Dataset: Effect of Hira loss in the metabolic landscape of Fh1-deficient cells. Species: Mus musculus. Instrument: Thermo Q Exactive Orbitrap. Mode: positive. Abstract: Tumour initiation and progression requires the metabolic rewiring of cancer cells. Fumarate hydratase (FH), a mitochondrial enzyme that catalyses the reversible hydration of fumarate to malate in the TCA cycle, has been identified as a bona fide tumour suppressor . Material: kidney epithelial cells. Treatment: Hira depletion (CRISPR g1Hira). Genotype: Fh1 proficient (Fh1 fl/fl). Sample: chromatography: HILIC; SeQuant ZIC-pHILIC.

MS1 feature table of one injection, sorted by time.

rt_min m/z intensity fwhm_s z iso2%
1.42 163.111 5.2e5 9 - -
1.42 277.128 5.2e5 6 - -
1.42 465.377 4.9e5 14 - -
1.42 422.383 4.8e5 8 - -
1.42 741.560 4.2e5 15 - -
1.42 344.172 3.8e5 14 - -
1.42 404.221 3.5e5 8 - -
1.42 78.391 3.3e5 13 - -
1.42 275.258 3.2e5 10 - -
1.42 439.339 3.1e5 8 - -
1.44 690.542 2.1e6 16 1 -
1.44 219.173 1.3e6 12 - -
1.44 692.405 1.3e6 10 1 -
1.44 540.330 1.2e6 10 2 -
1.44 772.619 1.0e6 16 1 -
1.44 323.185 1.0e6 12 - -
1.44 259.169 9.9e5 10 - -
1.44 380.337 8.4e5 10 - -
1.44 377.233 7.2e5 8 - -
1.44 689.558 6.6e5 13 - -
1.44 370.331 6.2e5 14 - -
1.44 249.185 5.8e5 9 - -
1.44 267.172 5.5e5 10 - -
1.44 368.315 5.5e5 12 - -
1.44 446.274 4.6e5 7 - -
1.44 379.248 4.3e5 6 - -
1.44 439.285 4.3e5 7 - -
1.44 250.165 4.1e5 6 - -
1.44 103.570 3.9e5 8 - -
1.44 209.096 3.7e5 13 - -
1.44 517.262 3.5e5 6 - -
1.44 778.571 3.3e5 13 - -
1.46 235.154 2.0e6 6 - -
1.46 648.379 1.7e6 9 1 -
1.46 440.281 1.6e6 9 1 -
1.46 562.343 1.2e6 13 2 -
1.46 376.190 1.2e6 14 - -
1.46 584.356 1.2e6 12 2 -
1.46 277.180 1.1e6 12 - -
1.46 255.159 8.3e5 7 - -
